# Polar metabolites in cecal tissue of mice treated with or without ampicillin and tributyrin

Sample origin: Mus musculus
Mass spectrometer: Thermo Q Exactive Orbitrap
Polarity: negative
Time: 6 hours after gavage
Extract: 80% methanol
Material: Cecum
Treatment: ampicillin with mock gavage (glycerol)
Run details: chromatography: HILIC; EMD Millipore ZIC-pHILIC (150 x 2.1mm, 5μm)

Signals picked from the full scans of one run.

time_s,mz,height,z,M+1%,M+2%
1005,738.985,5.4e4,-,-,-
1005,537.063,5.3e4,-,-,-
1005,440.089,5.3e4,1,28,-
1006,273.007,5.0e5,1,12,-
1006,202.997,6.3e4,-,-,-
1006,489.146,6.6e4,1,24,-
1006,639.006,6.4e4,1,25,46
1008,387.115,2.3e5,-,-,-
1008,167.002,1.5e5,-,-,-
1008,261.038,9.5e4,-,-,-
1008,125.900,5.3e4,-,-,-
1008,549.167,4.9e5,1,23,6
1008,597.056,2.4e5,1,27,7
1008,525.035,1.3e5,1,28,-
1010,266.968,5.0e4,-,-,-
1010,504.165,2.3e5,1,26,-
1010,443.141,1.4e5,1,23,-
1010,519.156,1.0e5,1,18,-
1012,182.997,2.4e5,-,-,-
1012,341.109,1.4e5,-,-,-
1012,433.044,6.9e4,-,-,-
1012,439.086,3.4e5,-,-,-
1012,673.200,9.0e4,-,-,-
1012,497.115,8.2e4,-,-,-
1012,485.151,5.0e4,-,-,-
1013,168.991,4.4e5,-,-,-
1013,106.041,2.2e5,-,-,-
1013,262.057,7.7e4,-,-,-
1014,691.212,2.6e5,1,58,13
1014,701.192,1.1e5,1,35,42
1014,690.215,7.2e4,-,-,-
1014,669.711,5.6e4,2,45,-
1015,83.025,1.5e5,-,-,-
1015,107.036,1.2e5,-,-,-
1015,59.014,1.1e5,-,-,-
1015,560.140,3.1e5,1,23,6
1015,806.233,9.6e4,-,-,-
1015,835.214,5.2e4,-,-,-
1017,127.015,9.1e4,-,-,-
1017,203.104,8.8e4,-,-,-
1017,135.021,8.6e4,-,-,-
1017,239.140,4.9e4,-,-,-
1017,669.204,8.6e4,-,-,-
1017,779.208,7.3e4,1,39,-
1019,353.073,9.4e4,-,-,-
1019,799.236,2.2e5,1,36,10
1020,274.025,2.0e5,-,-,-
1020,159.011,4.9e4,-,-,-
1021,629.135,2.1e5,1,28,7
1022,72.993,4.0e5,-,-,-
1022,72.995,3.6e5,-,-,-
1022,153.000,1.2e5,-,-,-
1022,100.041,5.6e4,-,-,-
1023,515.125,6.0e4,1,24,-
1024,132.964,2.1e5,-,-,-
1024,116.072,5.5e4,-,-,-
1026,349.022,6.9e4,-,-,-
1026,230.991,5.5e4,-,-,-
1028,72.995,2.7e5,-,-,-
1028,289.033,1.3e5,-,-,-
1028,189.052,8.1e4,-,-,-
1028,206.082,5.8e4,-,-,-
1028,772.219,1.3e5,1,27,10
1029,128.010,3.6e5,-,-,-
1030,573.963,5.1e5,1,24,17
1030,603.966,1.6e5,1,10,-
1030,723.913,6.4e4,1,29,-
1031,289.115,5.5e4,-,-,-
1032,625.947,1.4e5,-,-,-
1032,641.922,9.5e4,1,17,-
1032,790.212,8.5e4,1,32,18
1032,543.945,6.6e4,-,-,-
1033,62.997,1.6e5,-,-,-
1033,96.960,8.6e4,-,-,-
1033,146.961,5.4e4,-,-,-
1033,527.971,1.2e5,-,-,-
1033,619.174,6.2e4,1,18,-
1035,383.062,7.0e4,-,-,-
1035,194.997,5.5e4,-,-,-
1035,500.973,6.9e4,-,-,-
1035,663.025,6.6e4,1,22,-
1037,149.045,6.1e4,-,-,-
1037,196.895,5.6e4,-,-,-
1037,170.997,5.0e4,-,-,-
1037,700.981,1.1e5,1,19,-
1037,545.590,6.9e4,-,-,-
1037,591.045,5.6e4,-,-,-
1039,296.008,4.1e5,1,11,-
1039,193.035,2.4e5,-,-,-
1039,261.007,2.0e5,-,-,-
1039,277.002,1.3e5,-,-,-
1039,371.062,7.7e4,-,-,-
1039,363.055,6.5e4,-,-,-
1039,260.125,5.9e4,-,-,-
1039,258.992,5.7e4,-,-,-
1039,685.008,1.8e5,1,19,-
1039,587.030,1.6e5,-,-,-
1039,603.003,9.5e4,-,-,-
1039,640.140,5.5e4,1,21,-
1039,782.984,5.0e4,-,-,-
